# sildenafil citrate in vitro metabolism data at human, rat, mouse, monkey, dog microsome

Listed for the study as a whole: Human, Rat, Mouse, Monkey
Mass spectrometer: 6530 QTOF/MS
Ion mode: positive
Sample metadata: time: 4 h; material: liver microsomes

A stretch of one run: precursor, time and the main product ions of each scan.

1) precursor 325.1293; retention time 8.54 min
|mz|rel. int.|
|-----|-----|
|202.908|100|
|220.924|69|
|184.898|16|
|166.993|13|
|136.885|10|
|102.941|10|
|219.932|10|
|262.885|9|
|124.029|9|
|244.871|9|
|178.893|8|
|190.919|7|
|210.917|7|
|200.917|7|
|170.973|6|
|196.963|6|
|146.925|6|
|177.888|5|
|264.881|4|
|152.902|4|
|221.102|4|
|188.926|3|

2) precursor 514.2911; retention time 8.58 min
|mz|rel. int.|
|-----|-----|
|198.934|100|
|269.059|54|
|192.072|46|
|136.070|43|
|281.060|37|
|437.802|34|
|373.878|28|
|155.044|27|
|420.851|27|
|382.865|25|
|304.951|23|
|327.963|21|
|335.156|16|
|196.827|15|
|433.777|15|
|218.922|13|
|342.333|11|
|406.202|11|
|218.844|9|
|413.992|9|
|460.115|8|
|419.225|8|

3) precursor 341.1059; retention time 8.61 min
|mz|rel. int.|
|-----|-----|
|220.921|100|
|202.911|77|
|184.898|32|
|177.901|30|
|182.976|25|
|222.931|22|
|246.920|21|
|196.938|17|
|201.919|15|
|262.885|15|
|318.853|14|
|263.836|13|
|204.899|13|
|168.908|10|
|200.921|9|
|188.951|8|
|224.884|6|
|145.063|6|
|128.963|6|
|221.869|5|
|177.945|5|
|203.101|5|

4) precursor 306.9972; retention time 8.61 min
|mz|rel. int.|
|-----|-----|
|202.913|100|
|102.948|95|
|140.953|92|
|229.060|65|
|168.897|64|
|173.058|60|
|171.038|52|
|138.996|49|
|217.046|48|
|230.051|43|
|220.995|43|
|175.038|43|
|186.032|37|
|159.064|36|
|118.914|35|
|190.910|32|
|112.960|25|
|130.034|25|
|114.926|24|
|279.098|23|
|220.918|22|
|200.939|20|

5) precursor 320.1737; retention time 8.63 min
|mz|rel. int.|
|-----|-----|
|202.910|100|
|200.917|55|
|125.069|42|
|100.047|39|
|123.067|34|
|101.959|28|
|213.055|27|
|173.909|25|
|105.075|24|
|197.859|21|
|101.049|20|
|112.961|20|
|244.887|18|
|171.067|18|
|170.987|16|
|124.001|14|
|220.911|12|
|204.901|11|
|130.957|11|
|139.099|9|
|184.908|9|
|158.922|8|

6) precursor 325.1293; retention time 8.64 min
|mz|rel. int.|
|-----|-----|
|202.909|100|
|104.986|30|
|220.913|23|
|171.869|22|
|184.900|19|
|125.017|18|
|127.882|12|
|200.915|11|
|150.955|10|
|248.865|10|
|270.812|9|
|124.948|8|
|172.855|7|
|268.898|7|
|140.959|7|
|161.034|5|
|132.987|5|
|186.913|5|
|196.963|4|
|136.988|4|
|208.940|4|
|165.899|4|

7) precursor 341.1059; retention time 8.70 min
|mz|rel. int.|
|-----|-----|
|202.908|100|
|178.879|31|
|203.926|27|
|187.904|26|
|200.923|25|
|166.080|21|
|157.855|20|
|120.957|17|
|128.958|16|
|206.906|12|
|220.932|12|
|186.913|11|
|265.025|9|
|142.886|9|
|154.954|5|
|244.856|5|
|239.860|5|
|310.877|5|
|332.977|5|
|214.223|4|
|116.054|4|
|126.064|4|

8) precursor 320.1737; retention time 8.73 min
|mz|rel. int.|
|-----|-----|
|156.963|100|
|202.914|100|
|132.920|91|
|140.947|87|
|284.824|56|
|159.891|55|
|145.056|47|
|162.128|46|
|100.054|44|
|126.942|40|
|221.242|34|
|122.946|31|
|152.903|31|
|186.907|30|
|217.062|27|
|220.925|26|
|121.949|25|
|144.941|23|
|200.924|22|
|234.928|20|
|182.904|20|
|314.820|19|

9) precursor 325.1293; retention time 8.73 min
|mz|rel. int.|
|-----|-----|
|202.911|100|
|220.920|31|
|274.833|26|
|130.053|24|
|121.950|21|
|174.988|15|
|140.910|15|
|171.871|14|
|172.949|12|
|184.907|11|
|221.158|11|
|161.008|10|
|238.883|10|
|182.908|9|
|264.876|9|
|136.063|8|
|117.913|8|
|160.901|7|
|258.867|7|
|244.884|7|
|204.925|7|
|208.934|7|

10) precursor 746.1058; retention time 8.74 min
|mz|rel. int.|
|-----|-----|
|302.043|100|
|320.049|81|
|576.004|43|
|222.070|42|
|401.005|38|
|303.050|37|
|648.639|33|
|437.099|32|
|498.675|29|
|594.701|29|
|150.054|28|
|330.077|28|
|204.066|25|
|130.883|23|
|300.026|21|
|322.058|18|
|354.889|18|
|484.100|15|
|483.906|15|
|604.049|14|
|240.076|12|
|410.230|11|

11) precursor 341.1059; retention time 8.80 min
|mz|rel. int.|
|-----|-----|
|202.913|100|
|184.894|61|
|178.889|39|
|222.918|36|
|221.930|26|
|220.914|23|
|135.030|22|
|166.912|22|
|187.876|19|
|136.066|15|
|286.188|14|
|179.008|14|
|200.882|13|
|160.968|12|
|222.866|11|
|280.891|8|
|179.045|7|
|266.155|6|
|200.967|5|
|181.926|5|
|170.938|5|
|135.071|5|

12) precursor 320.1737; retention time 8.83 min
|mz|rel. int.|
|-----|-----|
|202.910|100|
|100.046|62|
|160.959|49|
|142.949|47|
|184.904|41|
|122.955|38|
|168.949|38|
|136.934|22|
|161.046|20|
|187.941|19|
|145.049|17|
|128.962|15|
|184.988|15|
|135.077|11|
|206.826|10|
|223.029|10|
|216.037|9|
|193.044|8|
|196.068|8|
|163.127|8|
|223.066|8|
|158.989|8|

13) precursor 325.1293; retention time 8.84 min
|mz|rel. int.|
|-----|-----|
|202.907|100|
|184.896|46|
|220.921|20|
|200.917|12|
|150.964|12|
|152.897|10|
|111.004|10|
|196.964|8|
|205.852|8|
|128.867|8|
|155.905|8|
|264.891|8|
|186.912|7|
|179.086|6|
|136.896|6|
|127.880|5|
|178.913|5|
|204.953|5|
|202.824|5|
|132.999|5|
|169.893|5|
|205.895|4|

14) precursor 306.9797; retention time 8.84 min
|mz|rel. int.|
|-----|-----|
|202.909|100|
|134.000|39|
|101.951|33|
|118.918|30|
|229.050|25|
|133.002|22|
|220.924|22|
|130.974|20|
|215.069|19|
|115.054|19|
|145.100|18|
|143.921|16|
|116.979|16|
|140.955|14|
|214.070|14|
|184.082|14|
|152.905|11|
|230.051|11|
|176.914|11|
|188.911|10|
|226.898|8|
|203.037|8|

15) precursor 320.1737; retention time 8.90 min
|mz|rel. int.|
|-----|-----|
|184.904|100|
|202.910|81|
|176.055|50|
|176.965|36|
|196.968|33|
|227.033|32|
|217.047|26|
|119.010|24|
|244.871|22|
|149.054|21|
|100.049|21|
|140.955|20|
|185.057|20|
|127.923|18|
|220.927|18|
|215.863|17|
|134.895|14|
|120.954|14|
|230.045|13|
|221.952|11|
|202.025|10|
|162.913|9|

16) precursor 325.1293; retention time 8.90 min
|mz|rel. int.|
|-----|-----|
|220.925|100|
|202.916|84|
|178.906|39|
|184.895|32|
|230.981|18|
|184.941|14|
|242.985|14|
|280.901|13|
|120.955|12|
|228.913|11|
|140.949|11|
|209.133|11|
|128.971|10|
|244.874|8|
|122.941|7|
|204.087|7|
|232.880|6|
|112.961|6|
|146.928|5|
|250.725|5|
|139.915|4|
|214.028|4|

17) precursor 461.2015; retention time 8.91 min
|mz|rel. int.|
|-----|-----|
|269.101|100|
|332.906|100|
|316.931|74|
|100.103|56|
|136.061|52|
|351.840|52|
|240.058|51|
|305.369|46|
|334.813|46|
|347.893|45|
|101.099|40|
|241.021|39|
|306.872|38|
|199.052|35|
|169.021|35|
|256.911|35|
|143.994|33|
|322.858|31|
|310.143|29|
|288.803|28|
|300.855|27|
|302.965|27|

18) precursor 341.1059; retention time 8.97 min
|mz|rel. int.|
|-----|-----|
|184.902|100|
|202.912|88|
|228.934|29|
|250.891|26|
|248.897|20|
|220.916|20|
|140.956|19|
|176.889|15|
|204.906|14|
|201.919|12|
|196.860|10|
|125.982|10|
|160.898|10|
|200.918|10|
|249.845|8|
|175.885|8|
|174.961|5|
|180.151|5|
|186.082|5|
|180.089|5|
|185.065|4|
|291.263|4|

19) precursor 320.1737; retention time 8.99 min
|mz|rel. int.|
|-----|-----|
|100.047|100|
|155.028|81|
|202.911|73|
|135.011|61|
|156.001|55|
|119.084|54|
|111.951|52|
|200.917|45|
|198.018|44|
|124.114|39|
|159.898|39|
|176.953|38|
|141.066|34|
|176.044|33|
|178.953|33|
|118.879|31|
|162.927|28|
|182.908|25|
|186.916|23|
|253.058|23|
|184.898|22|
|183.908|22|

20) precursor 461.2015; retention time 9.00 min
|mz|rel. int.|
|-----|-----|
|269.105|100|
|100.099|70|
|285.106|52|
|270.102|30|
|299.146|28|
|101.100|24|
|363.119|20|
|265.100|18|
|286.103|17|
|268.103|17|
|337.815|16|
|241.104|14|
|314.882|14|
|209.895|13|
|297.141|13|
|288.899|13|
|214.883|12|
|298.146|9|
|368.754|9|
|134.045|8|
|386.803|5|
|290.928|5|

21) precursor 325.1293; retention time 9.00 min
|mz|rel. int.|
|-----|-----|
|202.908|100|
|220.922|81|
|119.026|48|
|128.944|29|
|150.911|26|
|264.893|25|
|186.913|23|
|201.918|21|
|202.864|19|
|205.886|18|
|154.035|16|
|188.959|16|
|200.919|16|
|184.894|16|
|118.921|15|
|174.030|15|
|246.883|14|
|244.863|13|
|204.924|12|
|140.965|12|
|123.012|11|
|204.878|11|

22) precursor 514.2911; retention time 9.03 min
|mz|rel. int.|
|-----|-----|
|347.822|100|
|157.083|56|
|289.163|48|
|100.050|36|
|278.827|33|
|413.760|31|
|235.112|29|
|404.958|24|
|334.814|20|
|129.119|17|
|395.803|17|
|280.828|13|
|337.832|11|
|380.861|10|
|151.175|9|
|187.996|9|
|378.802|8|
|337.871|8|
|224.760|8|
|280.947|8|
|278.129|8|
|285.141|8|

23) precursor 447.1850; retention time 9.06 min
|mz|rel. int.|
|-----|-----|
|270.116|100|
|162.916|49|
|269.108|41|
|142.077|41|
|184.924|38|
|279.129|34|
|301.075|33|
|333.805|33|
|149.059|30|
|297.127|30|
|100.041|29|
|241.111|29|
|282.888|24|
|171.048|22|
|222.908|20|
|316.863|17|
|240.094|17|
|316.801|16|
|368.845|16|
|269.825|16|
|376.753|15|
|304.800|15|

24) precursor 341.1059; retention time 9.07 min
|mz|rel. int.|
|-----|-----|
|202.910|100|
|220.919|55|
|141.107|54|
|116.055|49|
|272.284|47|
|184.899|45|
|189.881|38|
|162.903|36|
|162.943|34|
|153.903|29|
|190.853|21|
|187.875|20|
|132.906|19|
|130.933|18|
|150.055|16|
|229.013|16|
|222.931|15|
|228.883|15|
|122.941|13|
|183.958|12|
|196.958|11|
|244.802|9|

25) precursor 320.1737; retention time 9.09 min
|mz|rel. int.|
|-----|-----|
|202.910|100|
|100.053|61|
|220.920|49|
|173.011|39|
|158.969|30|
|145.914|25|
|125.063|23|
|184.894|20|
|105.013|17|
|133.069|16|
|244.875|16|
|204.925|16|
|166.986|14|
|182.942|12|
|202.975|12|
|272.873|12|
|229.047|12|
|200.915|12|
|136.937|11|
|192.127|10|
|122.945|8|
|124.959|8|

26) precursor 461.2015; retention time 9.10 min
|mz|rel. int.|
|-----|-----|
|269.101|100|
|296.920|43|
|324.847|40|
|136.061|38|
|264.091|37|
|250.935|37|
|152.081|36|
|100.099|32|
|317.064|31|
|101.104|30|
|263.911|29|
|270.107|29|
|279.980|26|
|185.064|26|
|298.928|26|
|227.064|22|
|241.109|22|
|269.220|21|
|167.074|21|
|363.110|20|
|285.106|20|
|253.112|19|

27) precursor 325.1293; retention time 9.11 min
|mz|rel. int.|
|-----|-----|
|202.911|100|
|184.897|53|
|220.919|41|
|134.911|26|
|140.952|20|
|126.877|16|
|115.021|15|
|203.053|15|
|244.880|12|
|132.965|11|
|234.931|11|
|178.903|9|
|240.859|9|
|224.854|9|
|137.983|9|
|262.898|8|
|176.862|8|
|158.878|5|
|203.005|5|
|170.996|5|
|206.111|5|
|170.871|5|

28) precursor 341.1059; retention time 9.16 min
|mz|rel. int.|
|-----|-----|
|202.908|100|
|220.917|69|
|138.884|29|
|184.903|26|
|266.816|21|
|198.943|15|
|260.863|15|
|204.916|14|
|206.886|11|
|140.952|10|
|176.891|10|
|222.895|10|
|114.122|10|
|159.899|10|
|244.872|9|
|196.962|8|
|149.123|8|
|180.970|7|
|222.928|6|
|156.961|6|
|169.863|6|
|148.957|5|

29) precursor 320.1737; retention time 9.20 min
|mz|rel. int.|
|-----|-----|
|202.912|100|
|100.044|33|
|126.904|30|
|107.048|25|
|141.912|21|
|101.048|21|
|202.031|21|
|163.032|21|
|177.018|20|
|159.904|19|
|101.006|17|
|195.022|17|
|227.029|16|
|128.966|15|
|120.948|14|
|184.901|14|
|229.043|14|
|173.010|12|
|138.069|12|
|149.038|9|
|182.910|9|
|194.004|8|

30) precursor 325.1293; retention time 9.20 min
|mz|rel. int.|
|-----|-----|
|202.911|100|
|220.916|29|
|112.967|28|
|120.953|27|
|280.891|23|
|192.884|23|
|184.914|23|
|186.908|21|
|176.871|21|
|204.915|18|
|200.920|17|
|140.950|17|
|209.014|14|
|136.934|13|
|160.958|13|
|126.988|11|
|190.955|9|
|203.948|8|
|214.857|7|
|198.057|6|
|137.879|6|
|251.015|5|

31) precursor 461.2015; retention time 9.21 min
|mz|rel. int.|
|-----|-----|
|136.059|100|
|316.846|58|
|300.897|44|
|288.854|38|
|299.145|35|
|227.885|29|
|280.909|28|
|206.880|26|
|284.866|20|
|269.112|15|
|302.808|15|
|278.946|14|
|363.200|14|
|304.863|14|
|212.923|14|
|332.121|14|
|203.078|12|
|289.131|12|
|320.827|11|
|253.081|11|
|286.789|10|
|271.132|8|

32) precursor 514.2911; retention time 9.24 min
|mz|rel. int.|
|-----|-----|
|117.046|100|
|136.067|65|
|102.053|64|
|190.938|51|
|269.126|45|
|287.131|40|
|222.133|39|
|160.904|31|
|390.817|30|
|367.816|28|
|222.167|28|
|396.829|28|
|100.048|25|
|100.083|23|
|143.063|22|
|293.860|21|
|332.781|21|
|277.963|19|
|262.881|17|
|298.921|16|
|346.784|16|
|292.904|14|

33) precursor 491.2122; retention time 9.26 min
|mz|rel. int.|
|-----|-----|
|255.130|100|
|100.106|79|
|320.064|72|
|306.824|57|
|311.143|38|
|296.897|37|
|160.961|36|
|256.095|36|
|283.123|35|
|289.015|34|
|266.103|33|
|342.151|33|
|429.952|32|
|354.817|28|
|387.807|27|
|328.159|27|
|286.866|25|
|244.866|25|
|472.731|21|
|302.243|20|
|345.667|20|
|285.043|18|

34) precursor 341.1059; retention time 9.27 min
|mz|rel. int.|
|-----|-----|
|202.910|100|
|116.970|30|
|170.943|23|
|147.066|18|
|140.000|17|
|178.926|16|
|220.957|16|
|103.955|14|
|168.900|14|
|263.824|13|
|207.002|11|
|204.906|10|
|134.989|10|
|125.000|9|
|154.973|8|
|222.905|7|
|127.885|6|
|144.007|5|
|123.031|4|
|101.132|4|
|287.815|4|
|140.039|4|

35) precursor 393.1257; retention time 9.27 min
|mz|rel. int.|
|-----|-----|
|286.133|100|
|220.912|74|
|109.068|64|
|336.056|60|
|218.835|57|
|216.078|55|
|365.090|54|
|152.902|52|
|262.891|52|
|257.107|52|
|242.079|49|
|214.853|40|
|284.128|39|
|181.000|37|
|176.023|37|
|280.877|36|
|232.880|31|
|285.138|29|
|255.091|29|
|260.906|27|
|225.122|23|
|241.992|21|

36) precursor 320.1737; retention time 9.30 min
|mz|rel. int.|
|-----|-----|
|202.912|100|
|220.927|91|
|110.990|70|
|105.065|63|
|140.941|59|
|176.956|56|
|100.043|53|
|231.025|53|
|229.059|50|
|114.015|48|
|170.097|42|
|254.832|36|
|203.228|32|
|264.180|31|
|198.929|28|
|142.935|27|
|229.906|26|
|184.890|26|
|105.014|25|
|105.091|24|
|177.920|23|
|244.885|22|

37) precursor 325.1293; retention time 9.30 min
|mz|rel. int.|
|-----|-----|
|202.909|100|
|220.915|24|
|137.958|23|
|184.902|22|
|221.883|16|
|186.915|14|
|108.960|11|
|206.896|11|
|200.936|8|
|160.958|7|
|146.968|6|
|111.875|5|
|140.956|5|
|136.937|5|
|152.882|4|
|244.870|4|
|160.910|4|
|172.853|3|
|197.860|3|
|190.861|3|
|131.044|3|
|204.914|3|

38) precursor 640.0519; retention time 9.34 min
|mz|rel. int.|
|-----|-----|
|136.064|100|
|137.066|21|
|557.108|11|
|204.093|10|
|190.878|8|
|233.077|7|
|482.849|6|
|356.844|5|
|428.038|4|
|271.100|4|
|469.757|4|
|314.347|3|
|500.734|3|
|117.130|3|
|254.897|3|
|428.732|3|
|475.873|3|
|438.843|3|
|268.012|2|
|515.734|2|
|338.654|2|
|498.061|2|

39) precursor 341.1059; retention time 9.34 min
|mz|rel. int.|
|-----|-----|
|202.912|100|
|280.878|66|
|220.924|57|
|112.896|41|
|115.036|41|
|137.094|39|
|180.986|31|
|147.044|27|
|204.910|24|
|198.888|22|
|133.910|20|
|196.919|17|
|160.888|16|
|265.810|15|
|138.962|15|
|234.939|14|
|168.960|13|
|246.870|11|
|135.011|10|
|200.925|10|
|295.723|10|
|203.895|9|

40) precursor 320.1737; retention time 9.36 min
|mz|rel. int.|
|-----|-----|
|202.909|100|
|217.044|35|
|100.051|27|
|120.952|20|
|177.921|18|
|182.977|17|
|150.910|15|
|182.913|14|
|186.890|14|
|156.960|13|
|111.072|12|
|286.144|12|
|171.985|11|
|106.946|11|
|220.926|10|
|136.919|9|
|205.050|9|
|140.964|9|
|166.123|8|
|130.094|8|
|112.963|5|
|203.038|5|

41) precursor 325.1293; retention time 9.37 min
|mz|rel. int.|
|-----|-----|
|202.911|100|
|184.899|34|
|220.923|20|
|122.944|14|
|146.938|13|
|246.895|12|
|135.029|11|
|191.035|11|
|134.999|11|
|182.921|11|
|120.950|10|
|237.088|10|
|116.970|9|
|145.931|8|
|153.955|8|
|204.923|7|
|188.962|7|
|203.076|7|
|140.953|7|
|139.920|6|
|219.042|6|
|201.110|4|

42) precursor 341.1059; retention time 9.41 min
|mz|rel. int.|
|-----|-----|
|202.907|100|
|220.918|67|
|184.901|28|
|138.976|18|
|164.879|17|
|128.960|16|
|244.874|15|
|121.100|15|
|190.944|14|
|204.910|9|
|167.122|9|
|198.881|8|
|182.908|8|
|192.868|7|
|246.869|7|
|119.088|6|
|186.910|5|
|196.946|4|
|107.930|4|
|210.881|3|
|194.875|3|
|202.798|3|

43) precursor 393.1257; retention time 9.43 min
|mz|rel. int.|
|-----|-----|
|256.094|100|
|262.117|77|
|268.148|71|
|136.058|66|
|255.124|62|
|252.910|57|
|284.123|57|
|260.884|52|
|227.128|49|
|188.915|48|
|122.948|46|
|122.035|45|
|218.083|42|
|220.935|38|
|336.055|38|
|242.892|38|
|183.054|36|
|243.051|35|
|351.005|31|
|215.866|31|
|129.019|29|
|214.861|28|

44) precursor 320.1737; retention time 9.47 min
|mz|rel. int.|
|-----|-----|
|202.911|100|
|184.902|25|
|200.926|21|
|194.960|17|
|204.920|17|
|136.978|14|
|135.040|11|
|166.928|11|
|100.048|9|
|119.033|9|
|170.930|8|
|158.919|8|
|124.954|8|
|102.039|7|
|216.911|7|
|158.975|7|
|161.066|7|
|121.951|6|
|125.943|6|
|140.958|5|
|161.898|5|
|180.926|4|

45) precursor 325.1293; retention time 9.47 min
|mz|rel. int.|
|-----|-----|
|202.911|100|
|220.923|85|
|204.924|27|
|144.934|23|
|191.881|19|
|249.817|19|
|179.873|16|
|150.954|14|
|140.947|13|
|196.959|13|
|107.059|12|
|173.878|12|
|154.983|11|
|262.880|9|
|232.879|9|
|121.102|9|
|178.942|9|
|118.974|8|
|216.920|8|
|198.881|8|
|151.019|7|
|137.035|7|

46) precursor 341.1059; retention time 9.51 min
|mz|rel. int.|
|-----|-----|
|202.912|100|
|220.929|32|
|225.120|26|
|259.918|17|
|198.918|16|
|175.929|14|
|119.046|12|
|179.010|12|
|113.963|11|
|130.988|11|
|164.938|10|
|246.916|9|
|238.898|9|
|238.948|8|
|165.093|8|
|184.894|6|
|125.073|6|
|150.022|5|
|222.933|4|
|118.921|4|
|233.820|4|
|190.942|3|

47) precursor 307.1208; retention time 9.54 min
|mz|rel. int.|
|-----|-----|
|184.898|100|
|202.915|95|
|220.915|62|
|243.058|58|
|217.049|50|
|100.925|39|
|135.089|34|
|214.064|34|
|102.960|33|
|121.952|28|
|184.864|28|
|186.064|28|
|214.030|28|
|118.918|27|
|112.968|19|
|130.046|18|
|121.051|14|
|132.908|14|
|218.805|10|
|148.903|10|
|276.722|9|
|220.989|8|

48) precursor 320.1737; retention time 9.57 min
|mz|rel. int.|
|-----|-----|
|202.915|100|
|100.045|37|
|130.961|32|
|196.966|25|
|121.057|24|
|229.053|21|
|142.892|20|
|122.945|19|
|110.008|17|
|116.983|17|
|134.034|17|
|182.906|12|
|205.052|12|
|117.021|12|
|266.870|11|
|312.961|10|
|199.036|10|
|242.891|8|
|108.964|7|
|117.885|7|
|132.992|6|
|161.179|5|

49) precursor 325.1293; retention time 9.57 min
|mz|rel. int.|
|-----|-----|
|202.908|100|
|220.923|31|
|203.896|13|
|184.897|12|
|174.870|9|
|190.940|8|
|152.898|8|
|227.867|8|
|101.949|8|
|232.869|7|
|124.934|7|
|195.104|7|
|157.882|6|
|140.956|6|
|200.916|5|
|202.996|5|
|180.897|5|
|207.226|3|
|142.000|3|
|136.936|3|
|105.036|3|
|203.998|3|

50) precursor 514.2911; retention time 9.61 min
|mz|rel. int.|
|-----|-----|
|350.937|100|
|252.914|76|
|368.861|62|
|163.108|38|
|342.808|32|
|206.989|26|
|324.812|24|
|380.843|22|
|235.062|21|
|107.053|19|
|439.378|19|
|490.831|17|
|426.306|13|
|100.044|11|
|363.835|9|
|384.816|9|
|253.105|9|
|387.075|9|
|345.064|9|
|461.890|9|
|504.393|8|
|302.737|8|

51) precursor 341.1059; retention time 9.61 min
|mz|rel. int.|
|-----|-----|
|202.908|100|
|220.926|40|
|128.946|26|
|211.884|23|
|138.966|20|
|243.880|20|
|207.030|18|
|116.058|15|
|122.948|14|
|182.908|13|
|280.143|12|
|196.870|12|
|244.889|10|
|189.931|10|
|140.966|9|
|126.937|9|
|302.879|8|
|107.070|8|
|143.956|8|
|206.926|7|
|222.918|6|
|186.907|6|

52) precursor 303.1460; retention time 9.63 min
|mz|rel. int.|
|-----|-----|
|115.962|100|
|144.058|68|
|201.045|64|
|230.051|59|
|108.960|46|
|161.065|46|
|182.974|45|
|120.950|42|
|229.048|41|
|144.954|38|
|100.965|37|
|165.043|34|
|154.084|33|
|214.098|33|
|140.959|32|
|109.069|31|
|114.912|28|
|170.900|25|
|110.979|23|
|149.048|21|
|184.918|20|
|182.905|20|

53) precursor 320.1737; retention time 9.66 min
|mz|rel. int.|
|-----|-----|
|202.916|100|
|220.917|67|
|221.883|65|
|152.987|62|
|182.971|61|
|184.901|58|
|122.955|53|
|100.045|46|
|201.921|41|
|226.864|32|
|186.911|31|
|175.924|29|
|231.039|29|
|144.088|26|
|176.031|24|
|112.896|24|
|122.919|24|
|182.909|21|
|132.925|20|
|286.784|20|
|146.031|19|
|142.942|13|

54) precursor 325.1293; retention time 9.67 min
|mz|rel. int.|
|-----|-----|
|202.912|100|
|220.918|42|
|139.926|26|
|171.864|25|
|140.955|25|
|140.917|24|
|228.900|24|
|122.075|23|
|176.952|22|
|152.978|21|
|100.973|20|
|120.953|18|
|114.989|14|
|186.907|14|
|128.947|12|
|177.058|12|
|198.016|11|
|200.929|11|
|170.874|11|
|246.878|11|
|103.956|9|
|202.046|8|

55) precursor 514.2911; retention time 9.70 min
|mz|rel. int.|
|-----|-----|
|118.059|100|
|100.046|98|
|245.933|97|
|255.901|63|
|384.769|46|
|278.819|39|
|311.969|24|
|331.138|21|
|186.043|18|
|281.912|17|
|103.985|15|
|372.765|12|
|422.863|12|
|502.865|12|
|359.342|12|
|463.465|12|
|401.069|11|
|120.914|11|
|345.151|11|
|211.987|10|
|142.995|10|
|399.937|10|

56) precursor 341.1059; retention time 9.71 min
|mz|rel. int.|
|-----|-----|
|202.914|100|
|220.925|54|
|164.976|26|
|174.957|24|
|140.927|24|
|204.913|20|
|149.062|18|
|161.095|17|
|181.070|17|
|266.022|16|
|288.841|15|
|263.817|14|
|160.982|14|
|111.027|13|
|228.878|12|
|164.865|10|
|129.008|9|
|184.901|8|
|199.163|7|
|125.936|7|
|228.924|6|
|123.054|6|

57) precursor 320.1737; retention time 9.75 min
|mz|rel. int.|
|-----|-----|
|100.048|100|
|202.910|68|
|112.914|45|
|121.029|44|
|118.039|38|
|262.910|36|
|101.049|36|
|148.940|24|
|162.946|24|
|100.949|22|
|149.054|20|
|152.076|20|
|134.962|19|
|116.973|17|
|133.061|14|
|148.848|14|
|126.938|12|
|136.934|12|
|258.876|12|
|144.938|12|
|296.797|11|
|165.066|11|

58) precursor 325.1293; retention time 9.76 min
|mz|rel. int.|
|-----|-----|
|202.909|100|
|189.981|14|
|129.064|12|
|218.942|12|
|184.896|11|
|140.965|10|
|162.917|7|
|158.898|7|
|171.865|6|
|280.887|6|
|204.912|5|
|170.864|5|
|105.030|4|
|259.150|4|
|203.976|4|
|220.932|4|
|204.783|3|
|203.073|3|
|128.962|2|
|141.911|2|
|182.912|2|
|150.951|2|

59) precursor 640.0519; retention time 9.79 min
|mz|rel. int.|
|-----|-----|
|136.064|100|
|137.067|11|
|428.028|8|
|112.091|5|
|474.719|5|
|258.110|4|
|419.769|3|
|422.774|3|
|516.109|2|
|322.233|2|
|574.765|2|
|393.305|2|
|497.919|2|
|462.815|2|
|625.930|1|
|438.924|1|
|386.339|1|
|455.224|1|
|356.067|1|
|202.227|1|
|410.005|1|
|177.122|1|

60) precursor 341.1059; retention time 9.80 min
|mz|rel. int.|
|-----|-----|
|202.905|100|
|108.960|82|
|220.918|64|
|262.888|48|
|178.954|32|
|200.920|31|
|198.883|28|
|141.946|26|
|168.906|23|
|166.962|22|
|135.011|18|
|209.872|15|
|180.931|13|
|138.964|12|
|251.982|12|
|179.094|10|
|208.990|10|
|184.891|9|
|222.878|9|
|134.957|9|
|204.905|8|
|140.876|7|

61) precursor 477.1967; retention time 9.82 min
|mz|rel. int.|
|-----|-----|
|298.144|100|
|346.798|69|
|297.132|67|
|342.944|45|
|422.808|41|
|302.908|36|
|219.125|35|
|391.133|34|
|354.786|34|
|265.114|31|
|241.108|30|
|240.888|29|
|363.117|29|
|447.095|28|
|270.726|24|
|210.089|20|
|301.147|17|
|284.125|16|
|328.848|16|
|269.113|14|
|253.114|14|
|333.211|13|

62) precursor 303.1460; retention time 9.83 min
|mz|rel. int.|
|-----|-----|
|110.960|100|
|202.064|100|
|164.955|82|
|182.903|63|
|197.846|50|
|136.936|40|
|104.067|39|
|161.885|38|
|102.945|36|
|243.055|35|
|185.063|35|
|187.129|31|
|123.072|30|
|184.906|29|
|141.982|29|
|200.931|27|
|108.050|26|
|205.808|24|
|214.064|24|
|229.051|23|
|202.906|22|
|148.060|21|

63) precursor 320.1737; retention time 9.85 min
|mz|rel. int.|
|-----|-----|
|100.049|100|
|202.912|96|
|184.903|59|
|101.049|52|
|120.953|39|
|139.914|36|
|140.944|31|
|224.887|29|
|204.918|28|
|286.878|28|
|179.954|27|
|159.907|27|
|125.059|26|
|172.068|23|
|176.954|20|
|164.920|20|
|182.911|20|
|220.917|19|
|225.877|19|
|156.870|17|
|143.045|14|
|196.981|12|
